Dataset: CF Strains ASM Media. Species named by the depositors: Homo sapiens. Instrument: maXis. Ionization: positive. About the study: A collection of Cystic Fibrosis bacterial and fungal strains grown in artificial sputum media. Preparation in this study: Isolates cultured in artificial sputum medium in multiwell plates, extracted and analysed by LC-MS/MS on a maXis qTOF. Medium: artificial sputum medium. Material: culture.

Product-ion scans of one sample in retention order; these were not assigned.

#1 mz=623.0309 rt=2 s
623.031 | 999
540.009 | 779
477.985 | 513
558.023 | 417
415.968 | 222
541.006 | 159
475.995 | 154
413.978 | 153
455.984 | 150
349.967 | 135
249.924 | 125
538.038 | 122
145.011 | 118
621.397 | 110
289.938 | 108
248.981 | 107
457.977 | 107
144.846 | 105
290.004 | 105
291.014 | 105
333.947 | 102
329.955 | 95

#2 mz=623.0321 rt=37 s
623.032 | 999
540.009 | 595
477.991 | 529
558.018 | 400
475.993 | 275
393.974 | 256
541.016 | 227
125.989 | 182
415.978 | 172
455.978 | 154
541.055 | 152
349.961 | 147
290.929 | 138
339.780 | 136
520.030 | 129
413.969 | 125
290.990 | 123
495.989 | 120
337.961 | 116
395.968 | 116
247.925 | 109
289.948 | 105

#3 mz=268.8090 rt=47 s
211.145 | 999
183.150 | 434
98.060 | 229
212.151 | 146
110.071 | 108
112.088 | 101
231.122 | 101
190.045 | 89
214.098 | 89
92.059 | 85
147.121 | 81
84.083 | 80
129.100 | 79
147.099 | 79
225.123 | 79
199.092 | 78
138.071 | 77
215.042 | 75
220.132 | 75
126.047 | 73
162.110 | 73
140.070 | 72

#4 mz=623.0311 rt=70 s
623.033 | 999
540.004 | 634
477.991 | 400
393.971 | 385
415.972 | 249
455.989 | 246
125.993 | 229
331.946 | 213
204.975 | 191
558.020 | 187
309.954 | 174
287.943 | 172
541.002 | 166
414.995 | 162
310.040 | 147
395.957 | 144
538.185 | 142
559.018 | 142
246.919 | 140
206.971 | 132
616.165 | 132
620.683 | 132

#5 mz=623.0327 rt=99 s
623.036 | 999
540.006 | 794
477.995 | 508
558.015 | 361
393.970 | 332
269.936 | 313
541.013 | 291
373.956 | 277
413.978 | 236
455.982 | 221
351.964 | 205
476.002 | 195
559.022 | 195
391.974 | 190
270.003 | 171
354.916 | 169
191.962 | 149
437.109 | 149
335.014 | 147
187.973 | 144
131.955 | 142
372.943 | 142

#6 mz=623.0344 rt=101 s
623.030 | 999
540.006 | 891
558.015 | 543
415.970 | 385
477.992 | 353
455.992 | 282
351.962 | 266
413.971 | 257
457.981 | 206
287.948 | 204
475.989 | 199
602.020 | 197
411.964 | 186
395.970 | 176
331.953 | 172
311.919 | 151
127.991 | 149
226.947 | 149
426.728 | 149
540.996 | 149
329.962 | 144
312.007 | 140

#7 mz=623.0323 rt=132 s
540.005 | 999
623.034 | 920
477.990 | 530
475.995 | 446
393.978 | 345
455.984 | 312
412.985 | 286
558.014 | 284
541.007 | 213
541.057 | 188
101.000 | 177
457.986 | 172
290.936 | 170
405.814 | 170
394.991 | 167
351.960 | 165
288.939 | 162
309.946 | 162
511.874 | 162
512.945 | 162
539.745 | 160
238.134 | 157

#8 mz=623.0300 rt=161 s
623.029 | 999
540.007 | 881
477.988 | 349
415.972 | 313
393.972 | 293
558.017 | 285
290.925 | 270
352.944 | 236
373.962 | 223
455.993 | 205
475.995 | 180
333.957 | 169
154.075 | 164
245.949 | 164
383.096 | 164
417.908 | 157
476.974 | 154
557.925 | 154
329.955 | 152
431.207 | 152
331.967 | 146
561.278 | 146

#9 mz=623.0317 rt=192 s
623.033 | 999
540.008 | 761
477.985 | 489
558.026 | 373
393.975 | 356
352.937 | 165
475.986 | 159
331.952 | 140
455.980 | 133
541.012 | 129
394.398 | 127
184.980 | 118
236.104 | 118
620.851 | 118
185.098 | 116
493.989 | 115
107.047 | 111
147.048 | 109
227.956 | 109
393.301 | 109
468.081 | 109
462.062 | 107

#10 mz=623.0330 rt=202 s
623.033 | 999
540.008 | 970
558.013 | 906
477.993 | 566
329.956 | 415
455.975 | 347
475.994 | 344
268.920 | 304
351.955 | 301
467.141 | 276
510.692 | 261
112.086 | 258
226.944 | 258
349.957 | 258
496.016 | 254
224.045 | 247
185.012 | 233
340.198 | 233
415.980 | 233
102.848 | 229
92.941 | 222
97.032 | 218

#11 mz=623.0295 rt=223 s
623.030 | 999
540.003 | 661
477.991 | 298
413.978 | 231
541.009 | 219
475.996 | 183
416.953 | 181
395.975 | 171
455.992 | 162
415.967 | 149
333.946 | 146
287.950 | 133
291.940 | 131
457.987 | 128
559.022 | 126
318.285 | 125
246.002 | 123
232.930 | 118
558.016 | 118
272.990 | 115
539.941 | 110
232.102 | 104

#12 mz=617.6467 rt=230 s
283.159 | 999
159.099 | 881
486.248 | 881
261.018 | 835
148.021 | 823
341.184 | 764
543.015 | 658
433.199 | 646
522.974 | 646
230.141 | 635
353.195 | 635
229.135 | 623
321.025 | 611
397.234 | 611
468.748 | 611
190.130 | 599
357.189 | 599
452.258 | 599
492.158 | 599
151.006 | 588
399.039 | 588
503.280 | 588

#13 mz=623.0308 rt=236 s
540.006 | 999
623.031 | 961
558.011 | 747
477.989 | 369
331.952 | 283
457.984 | 280
540.992 | 255
236.141 | 186
413.984 | 183
518.022 | 180
289.945 | 175
481.269 | 175
415.973 | 167
394.197 | 164
340.139 | 161
193.091 | 158
455.992 | 158
191.962 | 155
259.124 | 155
383.177 | 155
393.977 | 155
411.975 | 155

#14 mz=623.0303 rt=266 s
540.004 | 999
477.988 | 526
623.034 | 479
558.020 | 323
291.943 | 272
331.954 | 252
415.970 | 230
455.987 | 223
475.991 | 212
559.001 | 169
413.972 | 161
167.029 | 158
231.119 | 156
470.441 | 156
393.971 | 149
329.964 | 147
375.947 | 147
611.246 | 147
158.967 | 145
243.139 | 136
330.995 | 136
373.965 | 136

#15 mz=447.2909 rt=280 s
447.291 | 999
245.095 | 148
190.972 | 130
191.030 | 130
111.082 | 114
211.144 | 108
251.107 | 108
107.090 | 104
151.001 | 103
278.884 | 101
169.015 | 93
131.002 | 88
223.866 | 88
262.852 | 88
312.942 | 85
196.885 | 83
244.110 | 83
168.953 | 80
123.118 | 77
336.161 | 75
248.809 | 72
196.094 | 70

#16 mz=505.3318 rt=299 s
505.336 | 999
329.135 | 170
207.108 | 135
279.116 | 125
487.309 | 125
141.088 | 121
447.140 | 115
279.156 | 113
133.069 | 110
359.262 | 100
282.892 | 98
338.889 | 98
348.894 | 94
96.081 | 92
335.149 | 90
324.163 | 88
367.854 | 86
193.079 | 82
176.891 | 80
263.032 | 80
245.067 | 76
395.915 | 76

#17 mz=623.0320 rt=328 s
540.003 | 999
623.032 | 977
541.008 | 285
415.969 | 249
558.017 | 241
476.001 | 224
477.988 | 197
393.974 | 194
455.981 | 194
540.098 | 194
167.024 | 183
226.956 | 181
331.960 | 178
121.012 | 175
267.933 | 172
334.935 | 170
285.963 | 167
351.983 | 161
425.156 | 161
479.078 | 161
274.931 | 159
338.703 | 159

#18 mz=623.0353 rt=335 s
621.419 | 999
623.033 | 542
540.005 | 287
477.995 | 122
558.014 | 114
413.973 | 112
415.966 | 105
289.946 | 97
393.974 | 89
105.984 | 87
400.872 | 87
269.942 | 85
356.968 | 81
167.021 | 77
186.961 | 75
125.989 | 73
351.998 | 72
311.947 | 71
236.933 | 70
331.959 | 70
391.318 | 70
137.998 | 67

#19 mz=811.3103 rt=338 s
425.136 | 999
426.138 | 314
427.138 | 178
409.168 | 110
428.147 | 41

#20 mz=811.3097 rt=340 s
425.136 | 999
426.139 | 403
427.133 | 179
410.168 | 49

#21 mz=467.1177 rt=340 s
409.161 | 999
410.162 | 327
125.098 | 175
196.121 | 163
123.114 | 147
251.949 | 140
401.102 | 122
251.126 | 113
189.002 | 110
375.250 | 110
166.982 | 108
411.175 | 108
195.087 | 104
310.331 | 104
409.213 | 104
285.170 | 97
161.008 | 85
164.921 | 85
227.147 | 83
263.094 | 83
412.759 | 64
412.343 | 55

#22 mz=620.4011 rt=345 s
540.009 | 999
477.990 | 851
475.988 | 319
393.972 | 285
540.058 | 273
551.134 | 266
250.915 | 251
414.061 | 251
270.026 | 243
289.941 | 243
373.961 | 243
271.934 | 239
176.076 | 235
248.992 | 220
458.979 | 213
190.929 | 209
409.161 | 205
539.907 | 201
189.022 | 198
479.392 | 198
371.969 | 194
374.873 | 194

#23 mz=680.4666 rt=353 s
680.464 | 999
100.948 | 192
459.844 | 166
521.054 | 164
419.206 | 154
119.100 | 144
115.054 | 139
371.206 | 134
454.200 | 134
552.726 | 124
373.888 | 121
470.903 | 121
571.848 | 121
555.158 | 116
189.090 | 113
630.019 | 113
478.800 | 111
135.032 | 108
395.074 | 101
404.994 | 101
350.061 | 98
409.169 | 96

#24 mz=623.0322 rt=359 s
540.009 | 999
623.036 | 795
477.993 | 566
455.991 | 458
475.985 | 333
558.011 | 322
393.975 | 304
415.975 | 304
478.989 | 286
371.966 | 283
541.005 | 279
353.962 | 251
167.996 | 243
290.102 | 240
331.963 | 236
602.841 | 226
621.486 | 226
228.909 | 222
457.990 | 222
370.429 | 218
411.198 | 218
271.983 | 211

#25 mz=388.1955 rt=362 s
331.129 | 999
115.090 | 581
175.018 | 566
275.073 | 488
98.984 | 271
369.320 | 203
332.134 | 195
119.053 | 162
227.045 | 151
351.304 | 151
174.967 | 144
231.076 | 142
349.280 | 140
250.091 | 135
147.116 | 133
370.318 | 131
176.019 | 129
388.200 | 129
117.073 | 127
159.067 | 125
386.222 | 122
167.024 | 120

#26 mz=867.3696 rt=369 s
453.169 | 999
454.168 | 223
455.167 | 168
437.194 | 106
453.224 | 92
298.693 | 77
450.686 | 73
561.828 | 72
387.786 | 68
383.258 | 66
717.944 | 64
603.558 | 61
119.089 | 59
454.310 | 58
457.166 | 58
263.129 | 56
280.852 | 56
618.970 | 55
453.281 | 54
455.230 | 54
437.944 | 53
456.173 | 53

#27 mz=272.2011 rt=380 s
159.069 | 999
172.076 | 702
272.201 | 644
184.076 | 615
130.066 | 248
185.080 | 223
186.090 | 217
173.080 | 194
270.182 | 194
164.878 | 140
79.069 | 132
175.066 | 124
172.118 | 122
116.063 | 120
132.922 | 114
161.041 | 112
187.093 | 111
179.047 | 109
117.078 | 105
177.047 | 105
133.106 | 103
168.076 | 103

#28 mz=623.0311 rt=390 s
623.027 | 999
540.003 | 908
541.000 | 562
477.987 | 483
558.012 | 359
353.961 | 291
620.233 | 258
501.320 | 245
204.042 | 219
208.972 | 216
349.990 | 216
289.951 | 206
393.970 | 206
394.991 | 206
617.503 | 202
621.203 | 199
126.990 | 196
415.976 | 196
112.991 | 189
332.935 | 189
413.978 | 186
621.367 | 186

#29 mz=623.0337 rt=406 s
540.008 | 999
623.036 | 952
558.015 | 723
477.991 | 582
540.998 | 497
621.421 | 459
353.960 | 404
393.973 | 361
455.983 | 331
316.187 | 323
475.992 | 315
305.139 | 302
117.095 | 285
408.803 | 285
85.079 | 281
329.957 | 276
396.031 | 276
447.333 | 276
143.088 | 272
196.868 | 268
248.979 | 255
297.986 | 251

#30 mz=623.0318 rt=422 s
540.004 | 999
623.033 | 595
558.015 | 324
477.987 | 239
265.010 | 234
184.071 | 219
341.304 | 206
455.982 | 196
289.951 | 191
478.984 | 188
131.985 | 180
356.975 | 178
413.984 | 178
443.250 | 175
290.929 | 172
283.020 | 170
203.052 | 167
179.194 | 165
186.985 | 162
541.004 | 157
128.899 | 155
282.281 | 155

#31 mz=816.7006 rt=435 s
184.074 | 999
605.553 | 188
264.285 | 168
185.074 | 158
335.965 | 149
242.284 | 145
786.000 | 142
634.608 | 135
86.098 | 126
135.113 | 119
377.039 | 110
682.173 | 110
347.207 | 108
656.038 | 108
256.198 | 106
640.737 | 103
184.126 | 101
689.190 | 101
725.561 | 99
524.057 | 94
633.591 | 94
186.076 | 92

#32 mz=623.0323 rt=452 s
540.004 | 999
623.033 | 952
476.002 | 428
414.963 | 295
558.015 | 292
477.985 | 285
457.973 | 267
540.999 | 248
420.232 | 242
332.951 | 223
432.459 | 217
415.970 | 192
490.321 | 192
542.006 | 186
310.250 | 183
331.944 | 177
395.959 | 177
455.990 | 177
364.147 | 174
341.295 | 167
393.968 | 167
242.287 | 164

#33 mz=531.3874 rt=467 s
531.390 | 999
314.005 | 110
389.056 | 108
143.017 | 106
220.900 | 89
296.106 | 87
295.207 | 75
339.296 | 74
256.001 | 67
293.205 | 67
459.329 | 67
529.396 | 67
82.946 | 65
473.309 | 65
187.016 | 55
203.880 | 55
246.167 | 55
266.309 | 55
373.016 | 55
361.228 | 43
332.948 | 41

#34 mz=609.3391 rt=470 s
609.342 | 999
477.009 | 98
105.065 | 91
342.117 | 85
373.188 | 84
467.368 | 83
396.161 | 81
184.067 | 77
153.053 | 75
313.271 | 74
304.833 | 71
374.795 | 71
385.168 | 65
567.649 | 61
375.211 | 57
425.402 | 57
491.276 | 57
341.228 | 55
113.039 | 54
595.523 | 53
207.103 | 50
469.373 | 50

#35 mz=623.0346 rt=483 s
540.013 | 999
623.037 | 906
477.989 | 434
558.013 | 379
351.954 | 362
125.993 | 317
270.922 | 286
476.007 | 255
393.973 | 251
264.270 | 248
559.008 | 245
477.917 | 238
540.073 | 238
164.077 | 234
287.960 | 231
309.103 | 227
618.957 | 227
119.104 | 224
267.114 | 217
436.038 | 213
620.198 | 213
206.949 | 210

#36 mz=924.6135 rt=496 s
922.008 | 999
923.024 | 448
591.525 | 247
433.021 | 185
162.084 | 163
410.251 | 153
593.540 | 151
180.145 | 141
507.208 | 137
392.325 | 132
924.624 | 132
335.302 | 129
544.753 | 129
539.241 | 127
309.204 | 125
622.884 | 125
648.286 | 125
122.942 | 120
764.454 | 117
431.013 | 115
262.105 | 113
551.501 | 113

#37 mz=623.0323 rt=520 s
540.006 | 999
558.015 | 925
477.989 | 851
264.272 | 821
623.038 | 821
282.275 | 717
415.983 | 651
82.068 | 614
541.003 | 607
210.146 | 547
214.978 | 511
393.965 | 503
602.046 | 488
121.016 | 481
540.069 | 481
396.961 | 451
352.028 | 444
391.969 | 444
621.451 | 436
256.959 | 414
289.951 | 414
125.991 | 407

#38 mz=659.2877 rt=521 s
659.288 | 999
191.187 | 102
495.267 | 101
307.268 | 91
392.164 | 89
470.369 | 89
266.276 | 88
521.518 | 85
200.970 | 82
370.215 | 80
462.209 | 80
256.825 | 76
287.205 | 76
374.088 | 76
521.438 | 76
467.987 | 74
620.367 | 73
639.297 | 71
401.282 | 70
583.239 | 67
313.744 | 64
264.275 | 62

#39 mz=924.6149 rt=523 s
922.008 | 999
923.010 | 491
591.536 | 165
923.100 | 156
924.625 | 148
922.162 | 136
480.916 | 129
582.354 | 125
162.074 | 121
589.513 | 121
889.486 | 121
323.359 | 107
811.574 | 107
595.266 | 105
590.499 | 103
592.549 | 99
839.675 | 99
337.271 | 95
538.919 | 95
574.518 | 95
765.395 | 95
706.349 | 93

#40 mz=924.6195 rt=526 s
922.009 | 999
591.532 | 511
162.078 | 399
923.006 | 322
592.548 | 265
920.528 | 127
924.612 | 125
208.005 | 121
333.162 | 121
375.235 | 114
638.304 | 114
630.334 | 112
447.242 | 106
409.350 | 104
332.163 | 100
677.974 | 100
337.276 | 98
353.312 | 98
605.202 | 98
779.439 | 97
465.235 | 95
481.282 | 95

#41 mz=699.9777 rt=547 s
184.074 | 999
605.555 | 180
699.970 | 179
175.135 | 170
697.477 | 166
599.496 | 159
184.103 | 136
233.170 | 134
233.191 | 124
164.009 | 122
292.988 | 117
119.100 | 115
454.718 | 115
641.285 | 115
117.095 | 111
631.997 | 111
419.214 | 110
577.513 | 110
617.494 | 108
215.146 | 104
439.294 | 104
234.180 | 103

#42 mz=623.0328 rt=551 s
264.270 | 999
623.033 | 755
540.003 | 701
282.278 | 494
184.073 | 335
393.972 | 294
265.272 | 288
455.994 | 227
475.989 | 223
262.144 | 213
258.909 | 207
351.949 | 207
558.016 | 207
248.005 | 203
478.074 | 196
355.966 | 190
109.141 | 186
354.149 | 186
125.991 | 183
413.972 | 183
354.370 | 179
620.357 | 179

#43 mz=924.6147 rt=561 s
922.015 | 999
923.009 | 494
591.531 | 230
593.526 | 179
162.073 | 173
313.273 | 169
589.532 | 161
592.542 | 137
590.525 | 129
459.111 | 125
518.272 | 122
339.289 | 118
922.600 | 118
591.964 | 116
922.193 | 112
260.159 | 110
316.281 | 110
275.093 | 108
352.300 | 108
587.542 | 108
353.215 | 103
539.321 | 103

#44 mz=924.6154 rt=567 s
922.009 | 999
591.527 | 752
923.006 | 473
260.169 | 461
334.093 | 203
162.074 | 191
922.155 | 182
403.949 | 168
593.535 | 166
592.531 | 157
261.174 | 148
922.614 | 145
534.350 | 143
419.930 | 141
754.844 | 141
305.983 | 138
87.106 | 136
205.900 | 131
921.609 | 131
66.892 | 127
242.897 | 127
679.418 | 127

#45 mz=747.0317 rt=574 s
184.073 | 999
606.556 | 581
605.547 | 560
233.175 | 418
603.537 | 385
215.146 | 340
117.093 | 316
313.202 | 298
389.264 | 253
229.141 | 224
237.153 | 224
373.311 | 221
604.545 | 212
686.442 | 209
186.121 | 203
230.135 | 194
157.102 | 185
175.134 | 176
291.176 | 176
282.276 | 170
603.626 | 167
605.630 | 167

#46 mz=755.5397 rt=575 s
184.076 | 999
186.122 | 524
233.177 | 370
175.133 | 317
242.285 | 308
117.093 | 251
423.320 | 214
447.406 | 176
243.294 | 173
157.103 | 164
215.147 | 153
273.704 | 146
616.508 | 146
535.501 | 144
313.268 | 141
639.409 | 135
244.168 | 132
492.092 | 125
618.522 | 125
236.129 | 123
588.409 | 123
291.218 | 121

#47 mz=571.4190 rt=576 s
571.415 | 999
149.097 | 152
550.555 | 137
133.086 | 125
569.151 | 125
85.103 | 119
171.003 | 115
214.978 | 111
278.978 | 111
191.143 | 107
293.120 | 107
377.294 | 102
569.607 | 102
312.319 | 100
325.120 | 100
353.312 | 100
527.499 | 100
569.484 | 98
284.305 | 96
423.253 | 96
539.007 | 92
483.282 | 90

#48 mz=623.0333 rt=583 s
264.268 | 999
623.031 | 491
540.005 | 405
558.019 | 318
477.990 | 258
265.269 | 206
455.990 | 188
282.284 | 142
541.003 | 139
268.985 | 136
620.444 | 128
331.952 | 123
252.267 | 122
393.968 | 117
287.953 | 114
475.992 | 111
353.229 | 109
289.981 | 108
122.995 | 103
149.133 | 101
243.939 | 101
621.436 | 100

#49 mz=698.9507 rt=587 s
698.950 | 999
87.044 | 647
561.485 | 617
203.130 | 492
200.123 | 409
229.143 | 356
399.229 | 285
258.164 | 276
287.185 | 258
599.483 | 249
562.495 | 205
201.125 | 196
696.461 | 196
535.472 | 193
311.154 | 190
323.147 | 190
413.261 | 187
425.414 | 184
177.119 | 181
261.172 | 181
119.084 | 178
145.086 | 175

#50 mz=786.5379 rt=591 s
184.074 | 999
786.528 | 364
175.136 | 240
117.094 | 197
273.183 | 176
302.710 | 172
215.142 | 153
545.357 | 129
689.637 | 99
233.174 | 90
389.048 | 90
244.167 | 89
186.124 | 87
784.577 | 87
200.123 | 85
784.870 | 85
323.176 | 83
603.532 | 83
124.084 | 81
190.898 | 81
343.800 | 81
738.499 | 80

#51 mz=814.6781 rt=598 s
184.074 | 999
264.270 | 369
616.599 | 191
265.266 | 143
617.604 | 142
185.081 | 129
252.268 | 113
282.277 | 109
635.616 | 97
634.615 | 96
247.238 | 67
733.474 | 63
370.362 | 62
104.110 | 61
124.998 | 61
131.034 | 55
186.073 | 55
111.116 | 55
254.270 | 55
674.572 | 55
133.090 | 53
239.234 | 50

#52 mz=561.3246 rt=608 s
310.311 | 999
559.378 | 407
282.283 | 309
299.303 | 294
561.328 | 272
327.335 | 262
559.520 | 255
281.291 | 242
515.310 | 223
247.035 | 211
559.423 | 203
144.944 | 186
184.072 | 184
269.034 | 181
235.134 | 166
442.311 | 159
198.862 | 157
203.061 | 157
184.890 | 140
439.414 | 140
559.588 | 137
319.296 | 135

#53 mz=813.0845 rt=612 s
184.074 | 999
634.613 | 620
616.607 | 454
796.666 | 409
797.665 | 392
175.138 | 240
186.126 | 234
635.625 | 220
506.354 | 216
233.179 | 204
244.167 | 162
810.590 | 162
291.217 | 156
115.076 | 154
264.264 | 150
617.593 | 150
331.231 | 148
235.193 | 144
215.138 | 140
208.000 | 134
197.114 | 132
273.188 | 130

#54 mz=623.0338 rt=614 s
623.035 | 999
264.268 | 918
540.007 | 866
282.278 | 715
477.982 | 639
620.526 | 502
475.996 | 445
265.273 | 417
181.128 | 355
229.144 | 346
272.958 | 336
109.101 | 331
132.124 | 327
79.053 | 298
270.940 | 298
591.442 | 298
247.242 | 294
581.540 | 294
203.991 | 289
485.395 | 284
284.808 | 279
365.993 | 279

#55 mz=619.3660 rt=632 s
619.363 | 999
540.007 | 684
264.264 | 335
559.521 | 329
252.262 | 280
477.991 | 280
456.005 | 277
333.947 | 257
146.979 | 229
338.357 | 226
617.431 | 222
353.969 | 219
96.087 | 215
350.895 | 212
142.937 | 209
82.951 | 205
269.935 | 198
354.947 | 198
457.993 | 198
327.328 | 192
149.059 | 188
258.143 | 185

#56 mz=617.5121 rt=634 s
293.795 | 999
371.184 | 911
515.331 | 898
557.119 | 822
147.111 | 809
380.324 | 797
266.296 | 771
221.116 | 746
349.263 | 734
559.519 | 721
600.580 | 721
523.299 | 696
615.587 | 696
231.213 | 683
305.250 | 683
367.284 | 683
225.936 | 670
335.259 | 670
264.274 | 658
402.905 | 658
310.306 | 619
547.361 | 619

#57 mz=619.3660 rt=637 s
619.364 | 999
329.961 | 519
558.014 | 510
540.007 | 506
617.506 | 429
574.362 | 377
87.045 | 356
264.272 | 352
477.990 | 352
157.132 | 339
617.570 | 279
229.924 | 261
263.175 | 261
405.366 | 253
305.004 | 244
163.076 | 240
242.838 | 240
265.265 | 232
415.976 | 232
477.544 | 227
363.305 | 223
351.144 | 219

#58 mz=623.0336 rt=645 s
264.268 | 999
623.034 | 488
540.001 | 314
87.047 | 248
439.503 | 245
475.993 | 242
284.812 | 225
236.240 | 217
147.090 | 208
233.149 | 208
267.920 | 194
117.093 | 191
477.992 | 191
620.378 | 191
252.270 | 188
203.140 | 185
619.369 | 185
340.348 | 183
353.955 | 183
241.138 | 180
589.563 | 180
265.274 | 174

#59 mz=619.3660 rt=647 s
619.367 | 999
477.985 | 424
264.269 | 365
617.553 | 245
338.341 | 221
540.005 | 200
561.236 | 195
284.335 | 179
567.323 | 179
617.452 | 176
582.666 | 173
97.109 | 170
413.978 | 170
185.088 | 165
454.218 | 155
96.921 | 152
351.956 | 149
414.037 | 149
573.367 | 149
616.584 | 149
617.395 | 149
518.145 | 146

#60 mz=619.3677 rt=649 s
619.363 | 999
616.579 | 365
264.268 | 307
540.039 | 307
107.090 | 288
242.285 | 280
282.274 | 258
559.512 | 258
229.924 | 250
255.737 | 242
416.975 | 234
617.579 | 234
413.261 | 223
560.516 | 211
594.419 | 211
537.905 | 207
422.395 | 200
449.351 | 200
515.316 | 200
200.911 | 192
290.994 | 192
354.992 | 192

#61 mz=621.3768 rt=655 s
619.368 | 999
313.181 | 954
264.265 | 804
554.388 | 571
553.388 | 386
540.003 | 319
265.268 | 287
314.184 | 259
619.619 | 259
334.938 | 246
184.882 | 227
557.999 | 220
110.098 | 217
244.116 | 211
413.980 | 204
619.433 | 201
455.987 | 191
250.254 | 188
252.269 | 188
312.172 | 188
618.587 | 188
542.020 | 185

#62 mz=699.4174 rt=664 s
699.415 | 999
184.074 | 335
631.485 | 107
255.159 | 104
697.632 | 102
624.360 | 98
214.119 | 94
678.472 | 91
313.176 | 88
311.299 | 85
632.002 | 85
575.472 | 83
340.290 | 80
503.321 | 80
598.049 | 80
226.229 | 79
599.501 | 79
151.158 | 77
87.047 | 74
257.192 | 74
264.267 | 74
467.382 | 74

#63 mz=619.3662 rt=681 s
619.361 | 999
540.003 | 797
617.583 | 346
477.986 | 343
250.890 | 285
573.353 | 274
393.972 | 256
616.577 | 256
190.970 | 249
615.573 | 242
260.874 | 238
456.058 | 238
616.531 | 234
93.071 | 231
282.140 | 220
252.286 | 209
415.972 | 209
549.296 | 198
239.178 | 191
414.983 | 184
563.484 | 184
617.429 | 184
